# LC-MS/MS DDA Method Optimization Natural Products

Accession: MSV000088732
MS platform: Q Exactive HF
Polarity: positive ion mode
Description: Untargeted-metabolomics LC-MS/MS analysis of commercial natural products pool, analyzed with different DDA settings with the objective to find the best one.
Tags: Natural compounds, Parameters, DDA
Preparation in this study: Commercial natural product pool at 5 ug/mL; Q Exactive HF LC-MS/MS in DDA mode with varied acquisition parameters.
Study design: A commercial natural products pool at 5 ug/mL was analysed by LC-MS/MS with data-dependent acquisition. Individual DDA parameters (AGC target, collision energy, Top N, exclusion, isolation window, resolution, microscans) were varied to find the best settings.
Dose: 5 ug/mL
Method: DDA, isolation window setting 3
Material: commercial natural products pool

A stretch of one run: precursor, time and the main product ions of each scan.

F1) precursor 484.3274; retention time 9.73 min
strong (>30%): 74.097 90.977 417.131
medium (5-30%): 57.071 89.060 303.329 418.132
weak (<5%): 59.050 64.978 71.086 75.100 105.070 192.078 218.791 309.009 433.877 458.156

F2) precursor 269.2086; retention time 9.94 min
strong (>30%): 269.210
medium (5-30%): 57.071 67.055 69.071 71.086 74.097 79.055 81.070 83.086 93.070 95.086 97.102 98.985 105.034 109.102 132.988 155.106 223.205

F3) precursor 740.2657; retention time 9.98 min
strong (>30%): 316.019 317.027 318.035 438.092 439.100 467.095 468.102 594.208 595.214 648.218 680.244 681.251 740.265
medium (5-30%): 301.009 440.106 510.114 654.231 708.239

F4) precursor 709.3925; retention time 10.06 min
strong (>30%): 709.400
medium (5-30%): 91.058 220.053 418.996 461.285 462.291 477.277 494.314 495.293 676.415 691.395 692.396
weak (<5%): 73.047 164.154 246.775 268.157 303.323 420.001

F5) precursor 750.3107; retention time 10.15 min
strong (>30%): 476.132 690.288 750.309
medium (5-30%): 95.086 295.045 311.053 326.062 338.065 448.136 534.174 691.290
weak (<5%): 263.125 295.078 312.057

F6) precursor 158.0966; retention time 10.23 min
strong (>30%): 90.977 115.964 158.097
medium (5-30%): 74.938 76.934 92.949 117.960 133.975 135.970
weak (<5%): 55.935 57.071 72.081 94.944 102.092 113.060 128.951 131.061 131.086

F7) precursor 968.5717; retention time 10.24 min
strong (>30%): 180.063 195.063 345.203 489.283 502.278 811.497 968.570
medium (5-30%): 152.068 346.207 457.257 459.271 474.285 490.287 503.278 812.491 936.546 937.537 940.570

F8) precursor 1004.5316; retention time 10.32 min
strong (>30%): 936.544 937.547
medium (5-30%): 174.050 209.042 213.037 214.045 320.110 345.204 381.241 397.235 409.235 427.246 429.261 441.262 451.242 453.225 607.399 636.313

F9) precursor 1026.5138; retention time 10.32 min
strong (>30%): 397.235 429.261
medium (5-30%): 172.035 174.050 202.045 213.037 214.045 398.238 419.217 420.220 430.264 451.242 596.325 636.312 637.314
weak (<5%): 131.008 436.180 618.304

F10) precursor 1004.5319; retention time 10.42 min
strong (>30%): 397.235 429.261 636.311 936.544 937.546
medium (5-30%): 174.050 202.045 209.042 213.037 214.045 345.204 381.242 409.235 419.218 427.246 453.225 607.397 618.302

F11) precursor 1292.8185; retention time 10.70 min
strong (>30%): 1134.724 1224.831 1225.833
medium (5-30%): 1084.748 1085.751 1112.742 1113.744 1135.726 1196.839 1206.819
weak (<5%): 136.088 490.338 561.375 575.390 646.427 832.561 1197.826 1207.823

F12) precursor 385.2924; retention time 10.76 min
strong (>30%): 385.292
medium (5-30%): 74.097
weak (<5%): 57.071 61.033 74.043 89.060 154.178 194.812 211.863 340.773 350.037

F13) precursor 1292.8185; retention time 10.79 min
strong (>30%): 1134.725 1224.831 1225.833
medium (5-30%): 1084.747 1085.755 1112.743 1113.744 1135.725 1206.821
weak (<5%): 136.087 377.252 561.374 575.391 646.426 787.548 832.561 1196.834 1207.817

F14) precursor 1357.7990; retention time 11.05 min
strong (>30%): 661.392 679.403
medium (5-30%): 447.272 465.282 662.395 680.406
weak (<5%): 487.303 567.365 585.375 643.382

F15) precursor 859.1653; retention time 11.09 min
strong (>30%): 859.165
medium (5-30%): 74.097 91.058
weak (<5%): 71.021 73.047 97.101 226.043 303.362 398.675 420.992 626.743

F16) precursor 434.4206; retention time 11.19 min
strong (>30%): 74.097
medium (5-30%): 57.071 303.317
weak (<5%): 71.086 89.061 245.918 388.320

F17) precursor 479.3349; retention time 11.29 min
strong (>30%): 74.097
medium (5-30%): 57.071 219.248 249.146 307.187 325.272 479.340
weak (<5%): 62.982 64.978 71.086 89.060 95.086 122.130 129.988 193.877

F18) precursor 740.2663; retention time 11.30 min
strong (>30%): 316.019 317.027 318.035 438.093 439.100 467.095 468.103 594.208 595.215 648.219 680.244 681.250 740.265
medium (5-30%): 440.106 510.114 649.223 682.249 708.240

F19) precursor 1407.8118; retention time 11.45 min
strong (>30%): 715.400
medium (5-30%): 697.390 716.403
weak (<5%): 479.298 698.392

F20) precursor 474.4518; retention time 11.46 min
strong (>30%): 74.097 135.003
medium (5-30%): 57.071 64.978 69.981 157.073 303.336 312.788
weak (<5%): 172.180

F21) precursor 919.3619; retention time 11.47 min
strong (>30%): 715.400 716.404 737.382
medium (5-30%): 495.268 513.278 535.261 697.384 738.385
weak (<5%): 81.929 259.089 299.159 479.298 517.248 715.546 719.373 780.126

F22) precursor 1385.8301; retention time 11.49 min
strong (>30%): 675.408 693.418
medium (5-30%): 461.287 479.298 501.318 676.411 694.421
weak (<5%): 443.277 462.290 581.381 599.392 657.396

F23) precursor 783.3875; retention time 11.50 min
strong (>30%): 715.400 716.404 737.382
medium (5-30%): 299.159 495.269 513.280 535.261 697.389 738.385
weak (<5%): 62.982 167.107 187.035 259.091 479.297 496.272 514.283 517.252 536.265

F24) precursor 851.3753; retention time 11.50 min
strong (>30%): 715.401
medium (5-30%): 73.048 91.058 223.064 225.043 285.012 299.062 355.070 359.029 697.391 716.403 737.382
weak (<5%): 167.056 429.087 479.298 535.265 698.392 738.385

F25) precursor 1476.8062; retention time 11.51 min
strong (>30%): 715.400 716.401 737.382
medium (5-30%): 303.317 495.267 513.277 517.256 535.263 697.384 717.403 738.386 739.391
weak (<5%): 309.706 580.637 881.772

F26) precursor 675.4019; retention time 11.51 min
strong (>30%): 675.408
medium (5-30%): 64.978 90.977 129.988 158.964 226.951 265.962 443.277 461.288 483.308 657.398
weak (<5%): 62.982 74.097 75.043 132.988 563.369 581.375 658.399

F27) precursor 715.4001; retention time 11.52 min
strong (>30%): 715.400
medium (5-30%): 479.298 697.389
weak (<5%): 62.982 133.024 143.044 147.040 178.841 187.034 219.060 259.092 407.241 461.285 480.302 501.325 502.328 679.379 698.393

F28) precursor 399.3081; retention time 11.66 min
strong (>30%): 399.309
medium (5-30%): 74.097 217.774 311.294
weak (<5%): 57.071 62.982 64.978 157.909 257.823 291.274 294.176 303.324 349.866

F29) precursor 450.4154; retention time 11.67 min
strong (>30%): 74.097
medium (5-30%): 57.071 64.978 216.845 369.299
weak (<5%): 75.100 81.999 90.977 215.179 223.135 303.314 330.947 370.297 439.916

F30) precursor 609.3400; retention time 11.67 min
strong (>30%): 609.340
medium (5-30%): 64.978 74.097 90.977 135.003 200.953 282.279
weak (<5%): 53.082 54.082 57.071 62.983 91.058 129.988 132.987 159.997 303.315 355.069 438.338

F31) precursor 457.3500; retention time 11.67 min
strong (>30%): 457.348
medium (5-30%): 74.097 171.014 184.889 197.067
weak (<5%): 56.985 64.978 90.977 142.182 153.004 155.019 162.846 184.979 252.877 252.966 303.327

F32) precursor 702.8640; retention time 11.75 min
strong (>30%): 90.977 158.964 226.952
medium (5-30%): 362.926
weak (<5%): 74.097 89.060 227.955 294.941

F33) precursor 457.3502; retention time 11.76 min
strong (>30%): 457.351
medium (5-30%): 171.015
weak (<5%): 53.994 64.978 73.958 74.097 119.980 121.074 131.909 184.889 197.067 252.879 303.312 303.347 354.699

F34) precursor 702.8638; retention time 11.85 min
strong (>30%): 90.977 158.964 226.952
medium (5-30%): 362.926
weak (<5%): 74.097 89.061 227.954 294.940

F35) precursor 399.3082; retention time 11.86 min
strong (>30%): 399.309
medium (5-30%): 74.097 311.295
weak (<5%): 57.071 64.978 217.104

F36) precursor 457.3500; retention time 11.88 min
strong (>30%): 457.352
medium (5-30%): 64.978 74.097 171.014 184.889 184.980 303.337
weak (<5%): 57.071 59.050 90.977 93.125 152.177 162.008 181.090 197.067 252.877 276.956 433.527

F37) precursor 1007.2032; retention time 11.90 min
strong (>30%): 226.952 1007.202
medium (5-30%): 90.977 158.964 303.334 362.928
weak (<5%): 73.047 75.017 86.114 91.058 111.908 111.916 112.019 252.038 430.912 732.230 853.587 855.604

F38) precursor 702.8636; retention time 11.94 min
strong (>30%): 90.977 158.964 226.951
medium (5-30%): 362.926
weak (<5%): 89.060 227.955

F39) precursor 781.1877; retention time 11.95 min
strong (>30%): 781.188
weak (<5%): 73.047 86.907 91.058 122.096 167.056 287.008 299.062 301.058 303.336 329.263 357.067 358.069 361.031 362.024 475.425 721.287

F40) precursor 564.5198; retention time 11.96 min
strong (>30%): 74.097
medium (5-30%): 57.071 64.978 90.977 217.265 310.310
weak (<5%): 91.007 214.225 282.279 303.322 305.760

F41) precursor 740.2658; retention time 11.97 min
strong (>30%): 90.977 129.988 158.964 226.952 265.962 316.019 317.027 318.035 438.093 439.100 467.095 468.102 594.206 595.214 680.244 681.248 709.248 740.265

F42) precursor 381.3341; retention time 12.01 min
strong (>30%): 381.334
medium (5-30%): 64.978 74.097 90.977 303.322
weak (<5%): 89.061 107.967 155.857 254.793

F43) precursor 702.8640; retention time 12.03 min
strong (>30%): 90.977 158.964 226.952
medium (5-30%): 362.926
weak (<5%): 74.097 227.955 294.940

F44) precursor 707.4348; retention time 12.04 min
strong (>30%): 689.424 707.428
medium (5-30%): 57.071 64.978 74.097 90.977 129.987 158.964 226.951 303.311 303.347 475.303 493.313 675.407 676.414 690.423
weak (<5%): 461.286 495.263

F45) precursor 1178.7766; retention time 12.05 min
strong (>30%): 158.964 226.952 430.914
medium (5-30%): 90.977 294.938 362.926 498.900
weak (<5%): 218.253 218.278 227.955 566.885

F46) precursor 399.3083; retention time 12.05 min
strong (>30%): 399.309
medium (5-30%): 74.097 311.295
weak (<5%): 62.920 62.982 64.978 128.954 225.218 303.318 355.807

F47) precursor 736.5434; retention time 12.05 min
strong (>30%): 74.097
medium (5-30%): 57.071 64.978 90.977 158.964 226.952 495.261
weak (<5%): 75.100 383.142 439.202 551.327 607.379

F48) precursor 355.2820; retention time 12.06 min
strong (>30%): 355.282
medium (5-30%): 64.978 73.047 74.097 90.977 91.058 220.221 285.010
weak (<5%): 57.071 59.021 62.982 82.945 84.026 85.122 86.042 144.080 288.153 303.315

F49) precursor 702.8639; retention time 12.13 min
strong (>30%): 90.977 158.964 226.952
medium (5-30%): 362.926
weak (<5%): 227.955 294.939

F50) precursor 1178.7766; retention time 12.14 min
strong (>30%): 158.964 226.951 362.926
medium (5-30%): 90.977 294.938 430.914 498.901
weak (<5%): 218.255 227.954 566.884

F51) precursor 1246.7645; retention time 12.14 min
strong (>30%): 158.964 226.951 430.914
medium (5-30%): 90.977 294.941 362.926 498.902
weak (<5%): 227.956 431.918 566.887

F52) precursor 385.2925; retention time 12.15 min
strong (>30%): 385.293
medium (5-30%): 64.978 74.097 303.335
weak (<5%): 122.079 174.076

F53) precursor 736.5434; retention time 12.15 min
strong (>30%): 74.097
medium (5-30%): 57.071 64.978 90.977 158.964 226.951 439.201 495.265
weak (<5%): 116.844 190.968 445.276 496.270 551.327 607.388

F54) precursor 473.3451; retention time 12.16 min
strong (>30%): 473.345
medium (5-30%): 64.978 74.097 90.977 132.987 135.003
weak (<5%): 62.982 130.155 200.952 203.177 236.268 269.110 270.979 275.124 303.318 303.351 334.847 460.752

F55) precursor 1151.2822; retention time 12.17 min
strong (>30%): 226.951 1151.284
medium (5-30%): 90.977 129.987 158.965 265.963 362.927 401.939 430.916
weak (<5%): 91.058 127.917 128.029 197.976 200.954 226.976 266.965 340.019 469.929

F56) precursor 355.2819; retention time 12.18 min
strong (>30%): 355.282
medium (5-30%): 64.978 74.097 90.977 91.058 285.010
weak (<5%): 57.071 62.982 73.029 73.047 82.945 115.881 144.080 149.973 178.204 249.731

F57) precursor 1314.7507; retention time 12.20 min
strong (>30%): 226.951 362.927 430.913
medium (5-30%): 90.977 158.964 294.939 498.902 566.887
weak (<5%): 227.955 634.875

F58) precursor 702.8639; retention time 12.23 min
strong (>30%): 90.977 158.964 226.951
medium (5-30%): 362.926
weak (<5%): 227.955 294.939

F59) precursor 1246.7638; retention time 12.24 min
strong (>30%): 158.964 226.952 362.926 430.914
medium (5-30%): 90.977 498.901 566.889
weak (<5%): 218.271 227.955 294.939 431.919 634.876

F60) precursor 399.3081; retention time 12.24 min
strong (>30%): 399.309
medium (5-30%): 64.978 74.097 311.294
weak (<5%): 57.071 103.905 198.208 219.782 219.806
